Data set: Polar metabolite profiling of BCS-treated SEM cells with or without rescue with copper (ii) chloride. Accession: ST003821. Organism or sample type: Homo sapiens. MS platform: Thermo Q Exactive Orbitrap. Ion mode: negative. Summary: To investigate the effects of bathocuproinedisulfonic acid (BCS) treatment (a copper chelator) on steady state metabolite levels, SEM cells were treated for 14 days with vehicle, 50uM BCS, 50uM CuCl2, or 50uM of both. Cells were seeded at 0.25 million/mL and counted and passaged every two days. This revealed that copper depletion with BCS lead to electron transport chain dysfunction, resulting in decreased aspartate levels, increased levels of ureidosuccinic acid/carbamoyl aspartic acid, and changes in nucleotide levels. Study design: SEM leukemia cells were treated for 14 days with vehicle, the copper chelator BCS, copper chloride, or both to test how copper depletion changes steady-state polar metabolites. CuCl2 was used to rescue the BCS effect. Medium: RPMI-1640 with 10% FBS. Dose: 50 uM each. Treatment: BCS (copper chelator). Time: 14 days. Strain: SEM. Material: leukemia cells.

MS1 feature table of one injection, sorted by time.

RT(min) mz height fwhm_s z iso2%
18.67 860.720 2.0e5 13 - -
18.67 102.990 1.8e5 18 - -
18.70 229.023 2.7e5 6 - -
18.70 101.989 2.1e5 13 - -
18.70 333.899 1.3e5 6 - -
18.70 403.877 1.2e5 7 - -
18.72 789.743 3.8e5 13 - -
18.72 944.028 2.4e5 13 - -
18.72 895.707 1.6e5 10 - -
18.72 845.230 1.5e5 12 - -
18.72 394.851 1.3e5 9 - -
18.72 189.008 1.1e5 6 - -
18.72 346.915 1.0e5 4 - -
18.75 803.074 1.6e5 10 - -
18.75 229.028 1.5e5 12 - -
18.75 732.429 1.2e5 6 - -
18.77 162.905 3.1e5 9 - -
18.77 122.963 1.7e5 6 - -
18.80 200.957 3.6e5 41 - -
18.80 180.958 1.1e5 16 - -
18.82 845.730 1.6e5 6 - -
18.82 878.215 1.1e5 7 - -
18.85 898.211 1.2e5 6 - -
18.87 91.022 1.7e6 32 - -
18.87 134.986 1.5e5 22 - -
18.90 746.747 1.9e5 9 - -
18.90 156.943 1.9e5 20 - -
18.90 852.718 1.3e5 12 - -
18.92 693.766 2.8e5 8 - -
18.92 726.751 2.2e5 9 - -
18.92 673.770 2.2e5 6 1 -
18.92 946.672 2.1e5 8 - -
18.92 779.735 2.0e5 8 - -
18.92 832.716 1.7e5 6 - -
18.92 799.731 1.7e5 8 - -
18.92 905.695 1.3e5 8 - -
18.94 620.786 2.0e5 8 1 -
18.94 640.782 2.0e5 6 1 -
18.94 567.802 1.6e5 7 1 -
18.94 587.799 1.2e5 6 - -
18.95 408.855 4.2e5 8 1 -
18.95 355.873 3.0e5 8 1 -
18.95 375.869 2.9e5 6 1 -
18.95 734.738 2.9e5 6 - -
18.95 840.706 2.8e5 8 - -
18.95 562.800 2.1e5 7 1 18
18.95 116.928 1.4e5 18 - -
18.97 628.774 3.7e5 6 - -
18.97 681.757 1.2e5 5 - -
18.97 456.834 5.2e5 8 1 9
18.97 522.806 3.5e5 8 - -
18.97 595.785 1.3e5 5 1 -
18.97 701.753 1.2e5 6 - -
18.97 689.744 1.2e5 5 1 -
18.97 648.769 1.2e5 5 1 -
18.97 469.824 1.0e5 5 - -
18.97 656.756 1.0e5 5 - -
18.99 310.878 1.2e6 10 1 7
18.99 416.842 1.0e6 8 1 5
18.99 350.870 9.7e5 9 1 -
18.99 644.747 2.0e5 6 - -
18.99 363.860 1.3e5 6 - -
19.00 538.779 2.4e5 6 - -
19.00 750.714 1.7e5 6 - -
19.00 578.774 1.6e5 5 - -
19.00 383.856 1.3e5 6 1 -
19.02 244.906 1.7e6 12 1 8
19.02 472.808 3.3e5 6 - -
19.02 424.829 1.7e5 5 1 -
19.02 178.934 1.1e6 15 - -
19.02 366.844 6.3e5 8 - -
19.02 432.816 6.1e5 6 1 15
19.02 660.720 1.6e5 6 - -
19.02 594.748 1.2e5 5 - -
19.04 554.756 1.8e5 6 - -
19.04 676.697 1.1e5 6 - -
19.04 440.803 9.7e4 6 1 -
19.05 326.852 8.2e5 8 1 12
19.05 448.790 5.2e5 7 1 17
19.05 488.782 2.5e5 6 - -
19.05 570.729 1.8e5 6 - -
19.07 382.818 5.7e5 8 - -
19.07 504.756 2.0e5 8 - -
19.07 384.816 1.4e5 7 - -
19.07 140.940 1.2e5 21 - -
19.09 260.880 1.3e6 12 1 17
19.09 464.764 4.1e5 9 1 27
19.09 586.703 1.6e5 6 - -
19.10 138.942 1.6e6 20 - -
19.10 342.826 8.4e5 12 1 19
19.10 182.931 7.8e5 21 - -
19.10 156.952 6.7e5 23 - -
19.10 200.942 6.6e5 21 - -
19.10 520.729 2.0e5 8 - -
19.10 602.676 1.4e5 11 1 38
19.12 94.993 6.9e5 33 - -
19.12 398.792 5.1e5 13 1 32
19.12 480.738 4.4e5 17 1 40
19.15 618.652 1.4e5 21 1 50
19.15 260.905 1.4e5 6 - -
19.15 536.702 1.4e5 16 - -
19.17 580.695 1.3e5 16 - -
19.18 276.854 1.7e6 24 - -
19.18 139.976 8.8e5 11 - -
19.18 278.852 3.5e5 21 - -
19.18 194.908 3.0e5 23 - -
19.18 416.764 2.2e5 26 - -
19.20 358.800 1.1e6 26 1 27
19.20 118.958 9.2e5 11 - -
19.20 552.677 1.2e5 22 - -
19.23 414.766 6.0e5 26 - -
19.23 496.711 4.9e5 26 - -
19.23 294.826 4.7e5 18 - -
19.23 162.948 3.6e5 27 - -
19.23 320.844 2.3e5 24 - -
19.23 498.709 2.2e5 23 1 -
19.23 596.669 2.2e5 21 - -
19.23 237.865 1.5e5 17 - -
19.25 474.730 1.7e5 19 - -
19.25 240.857 1.1e5 17 - -
19.25 598.667 9.9e4 21 - -
19.25 514.683 1.7e5 19 - -
19.25 218.914 1.0e5 20 - -
19.28 198.905 1.9e6 21 1 15
19.28 154.916 1.8e6 20 - -
19.28 292.828 1.7e6 18 1 -
19.28 238.859 1.5e6 19 1 -
19.28 336.818 6.4e5 19 1 29
19.28 216.916 6.3e5 21 - -
19.28 172.926 3.3e5 21 - -
19.28 436.774 2.5e5 19 1 -
19.28 156.914 2.3e5 20 - -
19.28 260.906 1.7e5 13 - -
19.28 254.872 1.6e5 18 - -
19.28 97.984 1.5e5 26 - -
19.28 172.917 1.5e5 38 - -
19.28 298.862 1.5e5 17 - -
19.28 210.882 1.4e5 15 - -
19.28 314.851 1.0e5 23 - -
19.30 458.756 1.5e5 26 - -
19.30 634.626 1.3e5 21 - -
19.30 374.774 9.2e5 20 - -
19.30 430.740 3.9e5 20 1 40
19.30 512.685 3.3e5 19 - -
19.30 376.772 3.3e5 20 1 19
19.30 74.968 2.5e5 24 - -
19.30 420.800 1.0e5 23 - -
19.33 612.644 1.4e5 17 - -
19.65 382.818 2.0e5 15 - -
19.66 326.852 2.8e5 18 1 16
19.66 448.790 1.1e5 12 - -
19.71 166.054 5.6e5 11 - -
19.71 366.845 1.5e5 14 - -
